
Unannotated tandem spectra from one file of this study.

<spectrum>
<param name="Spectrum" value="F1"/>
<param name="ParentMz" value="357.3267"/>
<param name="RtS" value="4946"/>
<ions>
<p mz="357.327" intensity="999"/>
</ions>
</spectrum>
